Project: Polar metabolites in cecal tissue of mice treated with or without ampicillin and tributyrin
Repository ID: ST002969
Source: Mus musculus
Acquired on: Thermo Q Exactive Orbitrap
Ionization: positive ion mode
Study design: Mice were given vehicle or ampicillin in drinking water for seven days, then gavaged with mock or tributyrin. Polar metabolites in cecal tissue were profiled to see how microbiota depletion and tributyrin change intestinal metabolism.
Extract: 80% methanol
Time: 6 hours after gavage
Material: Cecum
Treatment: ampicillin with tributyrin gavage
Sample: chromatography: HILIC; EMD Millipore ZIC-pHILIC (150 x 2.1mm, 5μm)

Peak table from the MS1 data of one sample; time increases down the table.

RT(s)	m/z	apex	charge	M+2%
148	232.191	2.9e5	1	-
148	295.227	2.3e5	1	-
148	220.133	2.3e5	1	-
148	330.264	2.3e5	1	-
148	101.060	1.9e5	-	-
148	141.091	1.7e5	-	-
148	270.191	1.5e5	-	-
148	169.086	1.4e5	-	-
148	181.122	1.4e5	-	-
148	171.149	1.2e5	-	-
148	99.044	1.2e5	-	-
148	179.128	1.1e5	-	-
148	280.139	1.1e5	-	-
148	137.096	9.8e4	-	-
148	227.128	9.6e4	-	-
148	151.112	8.9e4	-	-
148	165.091	8.8e4	-	-
148	211.133	8.7e4	-	-
148	99.080	8.7e4	-	-
148	229.143	8.6e4	-	-
148	324.201	8.1e4	-	-
148	277.216	8.0e4	-	-
148	171.102	7.7e4	-	-
148	195.138	7.6e4	-	-
148	283.154	7.3e4	-	-
148	262.165	7.3e4	-	-
148	298.186	7.3e4	-	-
148	153.091	7.1e4	-	-
148	328.233	7.0e4	-	-
148	157.086	6.9e4	-	-
148	292.175	6.9e4	-	-
148	285.169	6.9e4	-	-
148	390.071	6.8e4	-	-
148	239.164	6.7e4	-	-
148	197.154	6.6e4	-	-
148	213.148	5.9e4	-	-
148	149.117	5.9e4	-	-
148	719.540	6.2e5	1	-
148	717.526	4.6e5	-	-
148	626.522	2.5e5	-	-
148	446.295	2.3e5	-	-
148	490.322	2.0e5	-	-
148	746.513	1.7e5	-	-
150	200.164	4.4e5	1	-
150	115.075	2.9e5	-	-
150	183.102	2.2e5	-	-
150	278.160	1.9e5	-	-
150	290.160	1.8e5	-	-
150	154.134	1.3e5	-	-
150	180.102	1.3e5	-	-
150	246.152	1.2e5	1	20
150	336.202	1.2e5	-	-
150	218.139	1.1e5	-	-
150	297.242	8.2e4	-	-
150	263.113	7.4e4	-	-
150	169.122	7.2e4	-	-
150	125.060	5.8e4	-	-
150	708.544	3.7e5	-	-
150	678.506	3.6e5	-	-
150	601.518	3.4e5	1	-
150	721.555	3.0e5	-	-
150	859.532	2.8e5	-	-
150	714.541	2.5e5	-	-
150	816.641	2.1e5	-	-
150	866.661	1.7e5	-	-
150	715.510	1.4e5	-	-
151	258.116	3.8e5	1	-
151	117.091	2.1e5	-	-
151	253.144	2.0e5	1	-
151	206.081	1.8e5	-	-
151	122.096	1.6e5	-	-
151	109.101	1.5e5	-	-
151	254.160	1.4e5	-	-
151	268.175	1.3e5	-	-
151	59.049	1.2e5	-	-
151	187.144	1.1e5	-	-
151	111.080	9.6e4	-	-
151	139.075	8.5e4	-	-
151	194.118	8.4e4	-	-
151	201.112	7.6e4	-	-
151	267.180	7.5e4	-	-
151	173.117	7.1e4	-	-
151	131.070	7.0e4	-	-
151	304.176	6.3e4	-	-
151	237.133	6.2e4	-	-
151	241.143	6.2e4	-	-
151	402.270	6.0e4	-	-
151	214.144	6.0e4	-	-
152	599.503	6.1e5	1	-
152	651.535	4.7e5	-	-
152	625.518	4.4e5	-	-
152	798.563	3.9e5	1	-
152	839.561	3.2e5	-	-
152	716.610	2.9e5	-	-
152	827.597	2.5e5	-	-
152	638.309	2.4e5	-	-
152	669.546	1.7e5	-	-
152	593.275	1.4e5	-	-
153	216.196	6.4e5	1	-
153	165.112	3.6e5	-	-
153	135.102	2.7e5	-	-
153	210.170	2.2e5	-	-
153	272.186	2.1e5	-	-
153	155.107	2.0e5	-	-
153	255.159	1.8e5	1	-
153	290.142	1.3e5	-	-
153	186.149	1.3e5	-	-
153	224.164	1.2e5	-	-
153	182.139	1.0e5	-	-
153	164.074	9.5e4	-	-
153	358.243	9.5e4	-	-
153	223.154	8.0e4	-	-
153	367.284	7.6e4	-	-
153	142.123	6.9e4	-	-
153	315.253	6.5e4	-	-
153	809.649	7.3e5	-	-
153	840.572	3.4e5	1	-
153	742.634	3.2e5	-	-
153	680.448	2.1e5	-	-
155	203.139	1.8e5	-	-
155	360.061	1.5e5	-	-
155	140.118	9.7e4	-	-
155	234.170	9.7e4	-	-
155	314.217	9.6e4	-	-
155	210.134	9.0e4	-	-
155	182.058	7.4e4	-	-
155	165.031	7.0e4	-	-
155	575.503	7.0e5	1	-
155	838.557	5.7e5	-	-
155	676.454	5.6e5	1	-
155	636.423	4.5e5	1	-
155	603.534	4.0e5	1	-
155	852.559	3.4e5	-	-
155	864.645	2.7e5	-	-
155	690.469	2.4e5	-	-
155	577.518	2.2e5	-	-
155	504.313	1.2e5	-	-
157	190.144	9.7e4	-	-
157	300.163	9.0e4	-	-
157	128.107	7.7e4	-	-
157	166.086	6.7e4	-	-
157	200.128	6.5e4	-	-
157	371.228	6.3e4	-	-
157	674.438	3.1e5	-	-
157	854.572	2.0e5	-	-
157	506.330	1.5e5	-	-
157	688.456	1.4e5	-	-
157	466.352	1.0e5	-	-
159	260.132	4.9e5	1	-
159	274.274	3.8e5	1	-
159	315.161	3.7e5	1	-
159	349.202	3.5e5	-	-
159	145.086	3.3e5	-	-
159	327.201	2.3e5	1	-
159	333.171	2.1e5	-	-
159	253.165	1.6e5	-	-
159	257.222	1.2e5	-	-
159	276.196	1.1e5	-	-
159	245.119	1.0e5	-	-
159	369.384	9.9e4	1	-
159	314.165	9.6e4	-	-
159	176.074	9.3e4	-	-
159	264.139	8.3e4	-	-
159	163.096	7.7e4	-	-
159	269.211	7.2e4	-	-
159	757.620	6.2e5	-	-
159	483.348	5.5e5	1	-
159	789.548	3.7e5	-	-
159	545.421	3.4e5	-	-
159	501.359	3.2e5	-	-
159	648.423	2.3e5	-	-
159	482.352	2.1e5	-	-
159	665.460	1.6e5	-	-
159	490.354	1.5e5	-	-
159	602.313	1.1e5	-	-
160	144.982	1.7e5	-	-
160	158.118	1.7e5	-	-
160	234.134	8.8e4	-	-
160	286.186	7.3e4	-	-
160	146.980	6.7e4	-	-
161	622.408	7.6e5	-	-
161	785.650	3.7e5	-	-
161	652.444	2.6e5	-	-
161	662.438	2.4e5	-	-
161	654.433	2.4e5	-	-
161	577.373	2.2e5	-	-
161	717.590	1.8e5	-	-
161	860.614	1.7e5	-	-
161	815.690	1.4e5	-	-
161	562.347	1.3e5	-	-
162	276.139	6.0e5	-	-
162	219.113	5.6e5	1	-
162	290.269	4.3e5	1	-
162	253.155	2.8e5	-	-
162	209.138	1.9e5	-	-
162	74.060	1.9e5	-	-
162	202.086	1.4e5	-	-
162	235.118	1.2e5	-	-
162	212.164	1.0e5	-	-
162	72.969	1.0e5	-	-
